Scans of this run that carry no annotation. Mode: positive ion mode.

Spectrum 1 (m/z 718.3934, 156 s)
184.0712 7
506.3605 7
524.3725 100
546.3630 5
603.5330 9
659.2905 18
660.2836 11
660.3169 5
718.3931 32

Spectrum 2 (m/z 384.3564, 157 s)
59.0626 100
175.1348 5
367.2295 11

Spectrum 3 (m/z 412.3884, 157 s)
59.0625 79
100.1124 19
150.0280 4
217.0198 7
218.0206 9
232.9825 19
293.0065 11
352.0466 5
352.3314 14
353.2688 10
412.3896 100

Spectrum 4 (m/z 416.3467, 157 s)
59.0625 78
88.0774 8
129.0564 6
236.9798 4
283.2646 5
297.2788 34
304.0855 5
313.3322 15
330.9547 20
381.3025 16
399.2162 34
399.2459 100
399.3362 38

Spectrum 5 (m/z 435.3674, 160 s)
59.0620 5
89.0617 8
104.9917 23
116.9726 31
133.0897 24
195.0388 50
195.1225 4
239.1499 46
314.9890 58
332.9937 22
353.2675 61
375.0066 34
376.3242 11
435.3651 100

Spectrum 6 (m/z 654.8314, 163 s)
337.0229 7
393.0856 7
525.1788 20
581.2412 68
582.2448 15
637.3032 100
638.3078 42

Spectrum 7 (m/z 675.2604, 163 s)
267.1237 12
268.1251 7
323.1869 18
324.1879 12
415.1755 6
416.1762 11
433.1894 10
434.1934 11
472.2411 12
489.2475 9
490.2482 13
528.3051 23
545.3080 14
546.3134 38
581.2461 8
602.3741 21
658.4385 11
675.2568 100

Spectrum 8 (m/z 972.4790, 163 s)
581.2410 17
637.3035 100
654.3281 22
972.4800 14

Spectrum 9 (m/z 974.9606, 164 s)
581.2460 19
637.3047 100
638.3137 13
639.3096 8
654.3299 11
659.2851 79
966.4514 6
974.9564 48

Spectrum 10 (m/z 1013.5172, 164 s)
353.2661 9
376.3160 8
377.3222 5
581.2383 16
637.3022 100
638.3044 4
654.3290 19
659.2856 19
682.3595 5
683.3768 5
683.5261 4
736.4102 69
1013.5177 29

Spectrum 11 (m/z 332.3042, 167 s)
57.0717 7
95.0873 4
239.2365 5
240.2403 24
258.2515 7
314.2774 100

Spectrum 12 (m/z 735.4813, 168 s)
295.1935 22
313.2050 5
369.2316 10
387.2429 12
405.2058 8
461.2752 2
607.4570 14
625.4686 22
662.4224 1
699.5075 28
735.4832 100

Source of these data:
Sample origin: Mus musculus
Material: sciatic nerve
Time: 36 weeks of age
Treatment: control diet
Strain: BL6 (C57BL/6J)
Method: QTOF positive mode
Genotype: db/+ heterozygote
Project: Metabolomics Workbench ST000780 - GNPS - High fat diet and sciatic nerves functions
